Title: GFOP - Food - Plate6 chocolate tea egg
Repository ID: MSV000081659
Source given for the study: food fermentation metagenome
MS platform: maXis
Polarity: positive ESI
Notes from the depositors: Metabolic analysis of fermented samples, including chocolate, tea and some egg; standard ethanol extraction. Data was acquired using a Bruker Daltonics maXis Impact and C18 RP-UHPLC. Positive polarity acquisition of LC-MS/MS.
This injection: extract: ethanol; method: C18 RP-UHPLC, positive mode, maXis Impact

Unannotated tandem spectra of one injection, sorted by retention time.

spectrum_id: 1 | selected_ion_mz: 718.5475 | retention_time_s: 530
# mass,Relative intensity
89.062,6
95.088,5
133.088,15
134.093,4
144.080,12
166.091,7
177.115,13
184.076,4
188.106,6
239.242,7
265.258,6
308.300,6
311.299,86
312.303,19
421.249,4
577.526,100
578.529,45
579.535,6
//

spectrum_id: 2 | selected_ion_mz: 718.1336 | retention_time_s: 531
# mass,Relative intensity
89.062,4
133.088,8
144.076,5
177.116,4
184.075,5
188.105,4
221.141,3
239.239,7
265.259,6
308.297,6
311.299,59
312.303,24
313.284,5
575.510,9
576.506,4
577.526,100
578.532,47
579.532,9
//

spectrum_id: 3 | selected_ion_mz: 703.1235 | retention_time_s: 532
# mass,Relative intensity
89.061,7
124.080,3
133.088,15
144.081,7
166.090,12
177.115,11
184.076,100
185.080,4
221.136,3
311.298,87
312.301,22
339.294,4
377.219,3
//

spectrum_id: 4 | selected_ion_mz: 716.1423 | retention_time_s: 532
# mass,Relative intensity
89.061,3
133.089,11
135.117,3
166.092,4
177.112,5
184.074,4
239.242,5
265.254,6
308.300,3
311.298,34
312.298,7
313.273,4
339.296,4
575.510,8
577.527,100
578.529,25
579.530,4
690.429,3
//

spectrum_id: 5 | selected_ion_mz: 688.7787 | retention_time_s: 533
# mass,Relative intensity
89.062,8
133.089,20
144.080,9
177.115,5
221.141,4
311.300,100
312.303,18
//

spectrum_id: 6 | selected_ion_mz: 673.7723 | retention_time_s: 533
# mass,Relative intensity
102.072,4
124.083,3
133.088,16
144.079,10
166.092,6
177.116,11
188.107,9
221.139,4
311.299,100
312.304,25
333.184,4
377.220,4
421.247,6
528.360,4
//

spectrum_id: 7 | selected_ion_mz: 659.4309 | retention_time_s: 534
# mass,Relative intensity
89.061,11
102.069,4
133.088,22
144.077,7
177.112,9
221.138,6
311.299,100
312.302,26
313.301,4
333.196,5
421.246,4
//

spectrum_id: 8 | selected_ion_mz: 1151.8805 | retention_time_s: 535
# mass,Relative intensity
86.101,2
146.983,10
184.076,100
185.078,5
577.525,4
578.519,2
599.505,9
600.515,3
723.503,19
724.506,8
725.511,2
760.595,57
761.600,21
762.606,6
774.615,1
782.576,67
783.580,30
784.585,9
//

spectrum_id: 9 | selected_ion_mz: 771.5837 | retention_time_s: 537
# mass,Relative intensity
146.984,13
184.076,100
185.078,7
341.310,4
504.351,3
577.529,5
578.526,4
599.509,9
600.511,3
627.539,7
628.545,4
629.559,32
630.559,13
631.565,3
723.503,10
724.508,6
760.596,10
761.601,7
//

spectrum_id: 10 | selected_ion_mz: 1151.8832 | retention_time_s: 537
# mass,Relative intensity
86.099,2
146.983,7
184.076,100
185.081,6
577.523,4
599.510,6
600.508,4
723.502,15
724.507,6
725.510,1
760.595,47
761.598,18
762.594,6
774.615,2
782.576,60
783.580,26
784.582,7
785.586,1
//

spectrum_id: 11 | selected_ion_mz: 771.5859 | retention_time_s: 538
# mass,Relative intensity
86.100,2
146.984,16
184.076,100
185.079,6
341.310,3
577.525,8
578.531,3
599.509,9
600.510,5
627.543,8
628.548,4
629.557,43
630.561,14
631.563,3
723.500,10
724.506,5
760.596,14
761.599,7
//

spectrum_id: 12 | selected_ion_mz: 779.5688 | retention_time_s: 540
# mass,Relative intensity
86.099,7
146.984,100
164.994,7
184.075,15
239.239,3
467.257,4
478.335,3
504.356,3
577.526,42
578.530,14
579.532,3
599.508,74
600.511,18
601.515,3
639.572,4
723.502,86
724.507,26
725.512,4
//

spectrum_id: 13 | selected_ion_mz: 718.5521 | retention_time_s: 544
# mass,Relative intensity
95.087,6
135.119,4
184.074,16
239.241,10
265.255,8
308.298,7
313.283,4
339.296,5
575.516,8
577.526,100
578.531,62
579.530,7
//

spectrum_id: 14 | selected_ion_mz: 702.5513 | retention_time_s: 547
# mass,Relative intensity
184.076,95
185.077,5
265.255,3
266.290,7
279.269,6
339.295,100
340.298,21
341.304,5
364.264,15
561.536,6
562.523,6
//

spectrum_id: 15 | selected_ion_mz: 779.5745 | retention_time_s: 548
# mass,Relative intensity
86.098,8
146.984,100
164.995,6
184.076,17
239.240,3
467.259,5
478.336,3
504.353,3
577.526,45
578.530,12
599.509,75
600.512,20
601.518,3
639.575,6
640.583,3
723.502,88
724.505,23
725.508,4
//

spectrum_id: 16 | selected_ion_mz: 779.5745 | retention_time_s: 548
# mass,Relative intensity
86.099,8
146.984,100
164.994,7
184.076,16
239.238,4
265.255,3
467.258,7
504.350,2
577.527,44
578.529,11
579.531,2
599.508,64
600.511,19
601.515,3
639.579,5
723.502,75
724.507,22
725.507,4
//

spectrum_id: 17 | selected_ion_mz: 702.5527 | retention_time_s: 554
# mass,Relative intensity
121.102,3
135.119,7
155.013,4
184.076,35
185.079,3
247.243,3
265.255,4
266.290,6
279.275,11
308.301,3
339.293,100
340.297,24
341.294,3
364.267,13
365.271,3
438.302,3
561.530,10
562.533,3
//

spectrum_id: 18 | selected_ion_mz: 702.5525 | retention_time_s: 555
# mass,Relative intensity
95.087,4
109.102,2
121.103,3
135.120,6
184.076,38
185.081,2
265.254,5
266.291,5
279.276,7
280.268,2
308.303,3
339.294,100
340.298,27
341.297,2
364.268,13
365.268,4
561.533,12
562.526,3
//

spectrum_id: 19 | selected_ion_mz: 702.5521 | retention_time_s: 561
# mass,Relative intensity
97.067,2
97.103,3
109.103,3
121.106,3
135.120,4
184.076,22
265.255,5
266.289,5
279.272,12
280.276,3
308.297,3
339.294,100
340.298,24
341.300,3
364.266,15
438.303,3
561.537,7
562.539,4
//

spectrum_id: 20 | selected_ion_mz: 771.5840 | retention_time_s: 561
# mass,Relative intensity
146.984,9
184.076,75
185.078,4
332.298,4
341.308,9
342.315,3
363.296,3
577.528,4
599.510,5
627.541,5
628.544,3
629.558,100
630.562,37
631.564,10
723.501,9
724.503,5
760.593,11
761.598,7
//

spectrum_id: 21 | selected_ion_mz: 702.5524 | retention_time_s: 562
# mass,Relative intensity
95.088,4
109.104,3
121.104,4
135.119,4
149.135,4
184.077,24
265.257,5
266.289,6
279.270,10
280.273,3
308.300,6
339.294,100
340.299,25
341.302,5
364.267,13
365.268,3
561.530,6
562.535,6
//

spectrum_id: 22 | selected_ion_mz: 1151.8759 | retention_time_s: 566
# mass,Relative intensity
86.100,3
146.983,12
184.076,100
185.079,6
577.527,3
578.529,2
599.505,7
600.516,4
723.501,15
724.503,6
725.508,2
760.593,51
761.596,21
762.602,6
774.603,2
782.576,60
783.579,27
784.581,6
//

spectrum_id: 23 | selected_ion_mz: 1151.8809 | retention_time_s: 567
# mass,Relative intensity
86.098,3
146.984,10
184.076,100
185.079,5
577.528,3
578.540,1
599.508,8
600.512,4
723.503,16
724.505,7
725.510,1
760.593,49
761.598,22
762.598,5
763.601,1
782.576,61
783.577,28
784.583,6
//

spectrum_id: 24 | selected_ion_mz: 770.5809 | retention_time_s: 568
# mass,Relative intensity
146.983,9
184.076,64
185.079,4
267.269,3
332.299,5
341.309,12
342.315,3
577.523,5
599.510,6
627.541,6
628.540,3
629.557,100
630.560,51
631.565,9
723.499,8
724.500,3
760.594,10
761.595,3
//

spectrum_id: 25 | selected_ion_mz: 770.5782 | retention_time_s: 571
# mass,Relative intensity
146.984,10
184.076,77
185.078,6
332.298,7
341.308,20
342.313,3
363.295,3
577.524,4
599.506,7
627.540,7
628.546,3
629.557,100
630.561,45
631.567,10
723.500,9
724.502,3
760.595,12
761.592,5
//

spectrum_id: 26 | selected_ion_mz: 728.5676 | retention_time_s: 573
# mass,Relative intensity
95.086,2
97.103,3
109.104,2
184.076,100
185.081,4
247.244,3
265.259,3
339.245,3
339.293,54
340.298,16
390.286,6
391.282,3
464.314,2
587.550,7
588.560,3
591.540,21
592.545,9
682.490,2
//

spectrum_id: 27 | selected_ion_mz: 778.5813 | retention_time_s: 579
# mass,Relative intensity
86.099,9
146.984,100
164.995,7
184.076,21
239.240,3
265.257,4
387.295,25
388.297,6
392.297,4
467.258,6
577.526,45
578.529,15
599.508,69
600.512,21
637.560,3
639.579,3
723.502,75
724.504,23
//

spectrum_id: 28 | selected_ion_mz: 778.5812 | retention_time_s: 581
# mass,Relative intensity
86.099,7
146.984,100
164.995,5
184.075,18
265.255,3
307.303,4
387.294,35
388.298,11
392.296,6
467.259,5
577.525,45
578.528,13
599.507,73
600.512,21
637.563,5
639.574,3
723.502,86
724.505,26
//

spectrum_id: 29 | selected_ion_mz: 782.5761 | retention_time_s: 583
# mass,Relative intensity
86.098,2
125.002,2
146.984,11
184.075,100
185.079,3
577.526,4
578.529,2
599.507,8
600.510,3
723.501,9
724.505,4
782.574,14
//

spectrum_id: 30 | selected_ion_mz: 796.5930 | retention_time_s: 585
# mass,Relative intensity
86.099,3
133.102,3
146.984,3
162.955,3
184.076,100
185.081,5
341.310,5
358.315,4
389.308,3
504.353,5
653.556,17
654.557,11
655.574,83
656.576,37
657.581,11
739.474,8
740.471,4
794.613,6
//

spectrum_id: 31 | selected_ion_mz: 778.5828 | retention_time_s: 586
# mass,Relative intensity
86.098,7
146.984,100
164.995,5
184.075,19
294.320,5
307.306,8
387.294,77
388.298,21
392.297,13
467.260,6
577.525,43
578.530,13
599.507,75
600.510,22
637.560,6
639.579,4
723.501,91
724.505,25
//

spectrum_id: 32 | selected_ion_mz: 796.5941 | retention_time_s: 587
# mass,Relative intensity
146.983,4
162.959,4
184.076,86
185.079,5
267.272,3
341.312,4
358.312,4
389.309,3
504.354,5
653.554,13
654.560,7
655.572,100
656.575,48
657.579,10
658.582,3
739.471,6
782.577,3
794.612,4
//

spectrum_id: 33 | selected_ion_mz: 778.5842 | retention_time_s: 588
# mass,Relative intensity
86.099,7
146.983,100
164.993,7
184.076,21
294.320,4
307.303,10
387.294,89
388.298,22
392.297,16
467.258,6
577.525,48
578.530,14
599.508,68
600.511,21
637.565,8
639.575,4
723.501,82
724.506,27
//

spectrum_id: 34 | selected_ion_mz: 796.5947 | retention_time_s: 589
# mass,Relative intensity
119.088,2
146.984,3
184.076,47
185.079,3
203.180,2
267.272,2
341.310,3
358.316,5
389.310,4
504.352,4
653.558,8
654.559,4
655.572,100
656.576,50
657.578,13
658.586,2
739.478,2
794.612,2
//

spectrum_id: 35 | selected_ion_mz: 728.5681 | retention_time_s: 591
# mass,Relative intensity
95.087,4
97.104,6
121.102,5
135.118,5
149.135,4
184.075,59
265.256,6
306.286,4
307.301,7
308.302,6
337.277,69
338.280,18
339.293,26
392.298,9
587.548,9
588.544,5
591.540,100
592.544,26
//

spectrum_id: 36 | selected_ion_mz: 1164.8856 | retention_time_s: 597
# mass,Relative intensity
146.983,10
184.076,100
185.078,3
599.507,7
723.502,14
724.505,5
749.516,6
760.594,35
761.595,14
762.601,4
782.574,57
783.579,25
784.577,8
786.606,13
787.609,8
788.616,3
808.592,18
809.597,8
//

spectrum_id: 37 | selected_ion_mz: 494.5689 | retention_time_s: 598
# mass,Relative intensity
494.573,100
//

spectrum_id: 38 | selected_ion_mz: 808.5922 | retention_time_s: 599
# mass,Relative intensity
86.098,2
125.001,1
146.984,17
184.075,100
185.079,5
387.291,1
467.258,1
603.541,7
604.544,2
625.523,13
626.526,6
627.531,1
749.516,15
750.520,7
751.520,2
808.591,24
//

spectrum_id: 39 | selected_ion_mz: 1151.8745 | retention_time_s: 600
# mass,Relative intensity
146.983,6
184.023,2
184.075,100
185.080,8
577.525,2
599.508,6
600.508,4
723.503,17
724.499,5
725.508,2
760.473,2
760.592,54
761.599,20
762.599,5
782.574,62
783.579,25
784.581,6
808.597,2
//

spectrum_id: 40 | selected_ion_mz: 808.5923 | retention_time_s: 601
# mass,Relative intensity
86.098,2
125.001,1
146.983,23
164.993,2
184.075,100
185.079,4
387.293,2
467.256,1
504.350,1
603.540,9
604.543,3
625.523,17
626.525,8
627.532,2
749.516,20
750.519,10
751.522,3
808.591,33
//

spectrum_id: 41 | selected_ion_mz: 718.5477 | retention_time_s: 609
# mass,Relative intensity
137.134,4
184.075,8
239.242,6
308.295,4
339.290,4
575.508,7
576.516,5
577.525,100
578.529,42
579.529,11
//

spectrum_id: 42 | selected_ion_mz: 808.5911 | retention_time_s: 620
# mass,Relative intensity
86.098,5
125.001,2
146.983,61
164.995,4
184.075,85
185.079,4
465.244,3
469.271,1
603.541,23
604.545,10
605.544,2
625.522,47
626.526,21
627.531,5
749.516,56
750.519,27
751.522,6
808.590,100
//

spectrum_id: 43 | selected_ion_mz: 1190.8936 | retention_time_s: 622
# mass,Relative intensity
86.097,2
146.983,9
184.075,100
185.078,5
603.539,3
625.525,8
626.522,4
749.517,20
750.519,7
782.573,6
783.577,3
786.608,53
787.610,23
788.615,8
800.625,2
808.589,78
809.593,31
810.595,10
//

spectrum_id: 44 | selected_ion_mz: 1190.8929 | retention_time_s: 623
# mass,Relative intensity
86.098,3
146.983,9
184.075,100
185.078,6
198.091,3
603.541,4
625.521,10
626.525,3
749.516,19
750.521,6
782.573,4
783.581,2
786.606,43
787.610,20
788.617,5
808.591,70
809.591,28
810.599,8
//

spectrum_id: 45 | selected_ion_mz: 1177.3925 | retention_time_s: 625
# mass,Relative intensity
146.983,8
184.076,100
185.078,6
599.506,5
625.525,5
723.496,7
749.516,9
750.521,5
760.592,19
761.595,7
782.575,22
783.580,11
786.607,31
787.609,14
788.616,5
808.590,45
809.594,25
810.596,9
//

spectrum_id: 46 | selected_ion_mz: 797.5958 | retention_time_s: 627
# mass,Relative intensity
146.983,10
184.075,100
185.079,5
203.180,4
267.272,5
341.307,5
358.314,5
389.308,3
603.536,5
625.522,6
626.529,3
653.553,3
655.572,93
656.575,36
657.579,9
749.514,7
786.609,7
787.606,4
//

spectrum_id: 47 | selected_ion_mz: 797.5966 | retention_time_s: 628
# mass,Relative intensity
146.984,11
184.076,89
185.078,6
203.182,3
341.308,3
358.314,3
389.306,3
504.346,3
603.539,4
625.525,8
653.554,4
655.571,100
656.575,39
657.578,8
749.519,8
750.525,3
786.607,9
787.611,4
//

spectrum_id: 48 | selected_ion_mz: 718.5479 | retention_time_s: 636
# mass,Relative intensity
247.238,5
265.255,5
308.297,6
339.289,21
378.279,7
575.520,7
577.524,100
578.528,39
579.534,8
//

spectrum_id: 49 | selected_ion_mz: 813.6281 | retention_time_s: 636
# mass,Relative intensity
86.098,2
146.983,12
184.075,100
185.078,5
502.333,6
503.339,2
506.364,4
603.536,2
604.542,4
605.545,3
626.526,6
627.530,7
750.519,5
751.522,9
809.594,5
810.598,16
811.604,5
813.626,4
//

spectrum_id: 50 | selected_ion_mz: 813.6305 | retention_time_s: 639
# mass,Relative intensity
146.983,13
184.075,100
185.078,6
502.334,6
503.335,2
506.366,5
603.540,3
604.543,5
605.545,4
626.526,7
627.527,7
750.518,5
751.521,9
752.526,2
809.593,7
810.597,18
811.599,5
813.626,5
//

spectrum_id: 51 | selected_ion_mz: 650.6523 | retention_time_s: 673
# mass,Relative intensity
252.272,7
253.267,4
264.271,100
265.274,15
266.279,2
282.281,21
283.287,4
614.635,3
615.620,2
632.645,8
633.641,4
647.445,2
//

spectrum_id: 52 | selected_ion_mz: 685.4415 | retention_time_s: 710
# mass,Relative intensity
683.435,4
685.438,100
//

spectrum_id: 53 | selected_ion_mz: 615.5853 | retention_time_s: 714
# mass,Relative intensity
615.584,100
//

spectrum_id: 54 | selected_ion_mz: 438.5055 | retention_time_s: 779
# mass,Relative intensity
115.962,6
438.505,100
//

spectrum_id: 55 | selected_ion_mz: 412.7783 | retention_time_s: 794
# mass,Relative intensity
86.097,6
125.001,5
136.932,5
154.942,6
163.015,13
172.951,6
184.073,6
190.963,5
210.967,5
228.978,10
319.195,18
320.198,5
337.206,100
338.208,24
339.219,9
341.236,8
355.216,12
359.248,10
//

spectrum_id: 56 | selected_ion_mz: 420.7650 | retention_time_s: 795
# mass,Relative intensity
86.098,18
125.000,37
163.016,57
181.026,15
184.072,31
189.007,18
213.956,33
226.941,24
269.982,20
271.980,13
283.110,13
333.151,42
335.167,100
336.169,20
339.225,16
351.162,21
353.179,20
355.193,26
//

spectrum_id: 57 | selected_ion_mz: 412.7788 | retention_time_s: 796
# mass,Relative intensity
86.098,10
125.000,12
154.943,9
163.016,18
172.954,11
190.965,7
210.966,8
228.977,10
319.195,24
321.212,7
337.206,100
338.209,25
339.218,14
341.231,10
355.219,15
356.223,7
357.233,6
359.248,18
//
